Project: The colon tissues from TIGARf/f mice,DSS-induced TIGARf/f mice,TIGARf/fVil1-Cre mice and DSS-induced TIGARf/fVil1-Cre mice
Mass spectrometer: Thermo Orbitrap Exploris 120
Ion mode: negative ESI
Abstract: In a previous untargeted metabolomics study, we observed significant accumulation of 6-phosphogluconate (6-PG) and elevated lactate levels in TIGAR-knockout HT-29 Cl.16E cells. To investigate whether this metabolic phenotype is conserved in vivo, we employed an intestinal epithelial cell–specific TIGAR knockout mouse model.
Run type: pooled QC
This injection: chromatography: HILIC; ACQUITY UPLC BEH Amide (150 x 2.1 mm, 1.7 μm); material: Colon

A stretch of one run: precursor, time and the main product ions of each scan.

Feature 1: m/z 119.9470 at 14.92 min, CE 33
ProductMz	Rel. Int.
61.9884	999
93.0207	381
119.9470	210
66.0098	50
77.9693	27

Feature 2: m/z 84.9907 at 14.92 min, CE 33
ProductMz	Rel. Int.
84.9908	999
57.9935	99

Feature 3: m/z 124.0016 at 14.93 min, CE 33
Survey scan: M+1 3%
ProductMz	Rel. Int.
124.0024	999
59.0139	317
78.9636	232
69.0273	200

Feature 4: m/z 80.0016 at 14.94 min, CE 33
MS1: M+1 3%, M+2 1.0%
ProductMz	Rel. Int.
80.0016	999
79.9575	185

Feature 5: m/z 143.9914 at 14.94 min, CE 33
ProductMz	Rel. Int.
61.9883	999
143.9916	24

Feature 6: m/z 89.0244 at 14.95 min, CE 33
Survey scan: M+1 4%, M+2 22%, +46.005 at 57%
ProductMz	Rel. Int.
89.0244	999
55.0674	73
64.6269	67
50.7490	62
70.5554	54

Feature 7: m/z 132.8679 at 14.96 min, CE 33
ProductMz	Rel. Int.
132.8680	999
51.9467	28

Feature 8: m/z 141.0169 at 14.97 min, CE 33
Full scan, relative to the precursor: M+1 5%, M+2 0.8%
ProductMz	Rel. Int.
59.0138	999
141.0170	97

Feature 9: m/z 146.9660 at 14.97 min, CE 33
ProductMz	Rel. Int.
61.9884	999
146.9660	110

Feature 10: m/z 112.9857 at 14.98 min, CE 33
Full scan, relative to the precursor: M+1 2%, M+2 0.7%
ProductMz	Rel. Int.
68.9957	999
112.9856	326

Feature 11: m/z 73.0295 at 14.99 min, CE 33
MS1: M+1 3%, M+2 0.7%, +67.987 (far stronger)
ProductMz	Rel. Int.
73.0295	999
69.1997	10

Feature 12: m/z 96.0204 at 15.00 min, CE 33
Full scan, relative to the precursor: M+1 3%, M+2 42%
ProductMz	Rel. Int.
96.0203	999
69.0095	14

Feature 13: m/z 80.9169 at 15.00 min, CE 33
ProductMz	Rel. Int.
80.9168	999
64.1491	12

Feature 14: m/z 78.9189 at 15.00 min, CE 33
ProductMz	Rel. Int.
78.9188	999
67.2529	50
71.5139	49
62.8560	48
